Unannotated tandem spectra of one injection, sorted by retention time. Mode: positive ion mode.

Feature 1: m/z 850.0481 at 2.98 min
83.023 137
129.101 83
164.965 111
198.116 83
243.939 83
244.936 133
245.935 94
263.941 89
317.942 109
319.934 133
320.902 92
488.220 118
561.604 94
674.468 102
675.979 98
808.000 999
809.000 325
850.036 305

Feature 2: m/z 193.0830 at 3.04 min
98.981 175
107.047 214
108.080 214
109.071 169
110.976 169
123.965 208
128.988 253
134.058 227
135.043 798
137.055 227
138.067 298
149.025 247
150.010 227
150.091 208
156.053 208
170.037 273
181.075 266
193.082 999

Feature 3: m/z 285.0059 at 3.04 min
117.058 284
131.072 93
143.072 205
145.053 66
158.083 91
169.054 63
187.063 73
197.974 52
202.109 76
211.994 56
223.971 222
225.968 488
265.981 265
266.987 81
267.980 999
268.981 152
283.114 64
285.008 246

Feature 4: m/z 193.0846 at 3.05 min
103.019 330
133.064 320
133.962 290
135.045 999
138.064 380
141.973 270
145.004 340
147.123 350
150.089 350
150.938 450
163.155 300
169.048 490
174.997 509
175.022 390
175.102 450
181.076 469
182.002 310
185.930 460

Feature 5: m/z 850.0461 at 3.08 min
220.032 73
287.968 83
309.873 79
344.916 100
348.975 75
379.041 83
411.905 79
425.855 75
489.860 89
527.999 75
538.946 73
553.457 83
566.868 97
578.949 99
596.948 73
733.798 81
808.003 999
809.028 108

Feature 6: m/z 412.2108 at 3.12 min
124.998 106
136.089 100
153.004 114
184.075 980
191.084 92
206.083 108
219.057 89
235.111 138
239.090 157
240.106 89
262.079 114
264.004 95
317.986 87
345.073 108
349.174 108
366.187 87
369.733 108
412.207 999

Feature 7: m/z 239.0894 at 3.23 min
100.884 68
113.061 88
116.951 88
120.082 93
122.090 68
140.077 102
179.071 80
186.020 156
192.103 310
196.117 66
213.994 56
214.085 58
221.130 68
227.070 102
236.971 80
239.087 999

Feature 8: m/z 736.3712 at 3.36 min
128.104 161
152.080 170
178.067 166
245.189 183
277.141 279
281.021 222
298.209 179
360.020 183
424.755 179
536.657 188
628.344 183
635.614 196
643.501 188
708.041 175
714.882 214
724.874 179
726.402 236
736.371 999

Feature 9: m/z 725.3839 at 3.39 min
159.089 159
169.137 195
171.034 184
173.129 256
181.091 184
191.036 238
277.143 177
302.964 184
309.186 162
323.161 155
336.167 177
402.736 159
415.157 198
533.040 162
645.362 260
716.318 180
721.597 188
725.380 999

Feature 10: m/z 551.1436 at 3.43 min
179.039 255
233.049 752
234.050 190
251.058 953
252.065 182
269.072 348
270.077 187
277.040 396
279.083 201
295.117 168
313.060 174
471.141 220
515.125 999
516.126 190
517.122 168
531.089 174
533.145 486
534.146 269

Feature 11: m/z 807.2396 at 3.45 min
233.049 999
239.061 190
251.060 899
269.070 703
277.038 233
295.050 430
297.050 164
301.065 243
313.062 429
427.150 168
471.127 168
515.121 693
516.134 152
533.127 515
534.140 255
551.146 681
552.152 300
745.338 144

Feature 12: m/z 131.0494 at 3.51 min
86.020 158
86.097 390
90.900 97
103.053 231
104.054 134
112.078 97
113.966 370
114.090 138
117.047 130
131.047 999

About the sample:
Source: Homo sapiens
Mass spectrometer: maXis 4G
Preparation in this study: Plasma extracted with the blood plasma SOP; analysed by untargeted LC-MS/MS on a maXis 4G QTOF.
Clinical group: healthy
Material: blood plasma
Study: Nobel twin study blood plasma
